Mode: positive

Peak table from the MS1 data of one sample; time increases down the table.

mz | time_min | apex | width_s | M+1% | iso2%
182.988 | 4.07 | 6.1e0 | 4 | - | -
729.247 | 4.08 | 6.1e0 | 5 | - | -
111.987 | 4.08 | 1.6e1 | 5 | - | -
481.975 | 4.08 | 1.0e1 | 3 | - | -
436.021 | 4.09 | 1.5e1 | 4 | - | -
293.070 | 4.10 | 1.3e1 | 5 | - | -
151.043 | 4.11 | 1.7e1 | 3 | - | -
130.972 | 4.12 | 3.8e1 | 15 | - | -
130.969 | 4.13 | 3.5e1 | 6 | - | -
141.963 | 4.13 | 3.4e1 | 15 | - | -
143.963 | 4.13 | 9.1e0 | 4 | - | -
184.983 | 4.14 | 4.1e0 | 4 | - | -
603.118 | 4.14 | 1.9e1 | 4 | - | -
1185.200 | 4.14 | 1.1e1 | 4 | - | -
330.561 | 4.15 | 3.2e1 | 3 | - | -
806.222 | 4.15 | 1.9e1 | 3 | - | -
621.085 | 4.15 | 9.3e0 | 5 | - | -
664.091 | 4.16 | 3.5e1 | 6 | - | -
1129.318 | 4.16 | 3.1e1 | 3 | - | -
1178.260 | 4.16 | 4.1e0 | 4 | - | -
667.098 | 4.17 | 9.1e0 | 3 | - | -
1181.269 | 4.17 | 7.1e0 | 3 | - | -
110.023 | 4.18 | 7.0e0 | 8 | - | -
606.618 | 4.19 | 4.1e0 | 6 | - | -
159.104 | 4.20 | 2.1e1 | 3 | - | -
112.017 | 4.20 | 1.4e1 | 10 | - | -
156.972 | 4.20 | 9.1e0 | 6 | - | -
186.961 | 4.22 | 2.8e1 | 21 | - | -
757.228 | 4.22 | 2.4e1 | 5 | - | -
612.173 | 4.24 | 1.7e1 | 5 | - | -
548.256 | 4.24 | 5.1e0 | 4 | - | -
100.513 | 4.25 | 5.1e0 | 3 | - | -
130.966 | 4.25 | 3.3e1 | 3 | - | -
154.998 | 4.26 | 1.1e1 | 4 | - | -
114.968 | 4.26 | 8.1e0 | 6 | - | -
139.962 | 4.26 | 3.0e0 | 5 | - | -
1189.311 | 4.27 | 1.1e1 | 3 | - | -
619.141 | 4.28 | 2.0e1 | 4 | - | -
633.134 | 4.28 | 1.7e1 | 4 | - | -
694.080 | 4.28 | 1.3e1 | 5 | - | -
649.598 | 4.28 | 9.1e0 | 4 | - | -
139.020 | 4.28 | 3.8e0 | 5 | - | -
945.670 | 4.29 | 1.9e1 | 2 | - | -
659.114 | 4.30 | 3.0e0 | 5 | - | -
102.018 | 4.31 | 8.1e0 | 5 | - | -
128.957 | 4.32 | 3.6e1 | 8 | - | -
141.962 | 4.33 | 3.3e1 | 12 | - | -
581.162 | 4.33 | 1.4e1 | 6 | - | -
612.163 | 4.33 | 1.0e1 | 4 | - | -
112.020 | 4.33 | 8.2e0 | 5 | - | -
112.964 | 4.34 | 8.1e0 | 8 | - | -
137.062 | 4.34 | 6.1e0 | 5 | - | -
186.966 | 4.35 | 2.4e1 | 5 | - | -
114.971 | 4.35 | 7.9e0 | 5 | - | -
158.008 | 4.36 | 1.5e1 | 7 | - | -
472.038 | 4.37 | 2.3e1 | 4 | - | -
100.507 | 4.37 | 9.0e0 | 6 | - | -
172.000 | 4.37 | 5.1e0 | 3 | - | -
524.231 | 4.37 | 3.0e0 | 4 | - | -
105.036 | 4.38 | 3.4e1 | 3 | - | -
611.180 | 4.38 | 2.4e1 | 3 | - | -
774.201 | 4.39 | 8.1e0 | 6 | - | -
664.085 | 4.40 | 2.3e1 | 5 | - | -
809.189 | 4.40 | 1.7e1 | 4 | - | -
624.165 | 4.41 | 3.2e1 | 4 | - | -
421.069 | 4.41 | 1.4e1 | 3 | - | -
449.117 | 4.41 | 7.1e0 | 3 | - | -
680.103 | 4.41 | 3.7e1 | 4 | - | -
840.136 | 4.41 | 3.1e1 | 3 | - | -
1464.312 | 4.41 | 2.7e1 | 3 | - | -
769.088 | 4.41 | 5.1e0 | 3 | - | -
678.602 | 4.42 | 1.0e1 | 3 | - | -
719.144 | 4.42 | 5.2e0 | 3 | - | -
340.055 | 4.43 | 2.8e1 | 4 | 32 | -
128.959 | 4.45 | 3.2e1 | 3 | - | -
112.023 | 4.45 | 1.0e1 | 3 | - | -
169.986 | 4.46 | 1.1e1 | 4 | - | -
111.985 | 4.47 | 1.3e1 | 4 | - | -
102.097 | 4.47 | 7.1e0 | 6 | - | -
465.114 | 4.47 | 2.8e1 | 3 | - | -
248.977 | 4.47 | 1.0e1 | 5 | - | -
100.512 | 4.47 | 9.8e0 | 8 | - | -
303.053 | 4.48 | 3.5e1 | 2 | - | -
159.966 | 4.48 | 1.0e1 | 10 | - | -
158.004 | 4.49 | 1.7e1 | 5 | - | -
736.757 | 4.50 | 1.5e1 | 2 | - | -
110.020 | 4.51 | 1.8e1 | 7 | - | -
771.209 | 4.51 | 1.4e1 | 4 | - | -
114.974 | 4.51 | 1.0e1 | 7 | - | -
186.962 | 4.52 | 3.3e1 | 7 | - | -
715.153 | 4.52 | 2.5e1 | 5 | - | -
566.161 | 4.52 | 8.8e0 | 4 | - | -
111.021 | 4.52 | 3.6e1 | 23 | - | -
112.966 | 4.53 | 1.0e1 | 3 | - | -
117.936 | 4.54 | 7.9e0 | 5 | - | -
504.136 | 4.55 | 5.1e0 | 2 | - | -
141.967 | 4.57 | 3.3e1 | 6 | - | -
112.015 | 4.57 | 1.4e1 | 6 | - | -
139.027 | 4.57 | 3.0e0 | 5 | - | -
755.183 | 4.58 | 2.9e1 | 4 | - | -
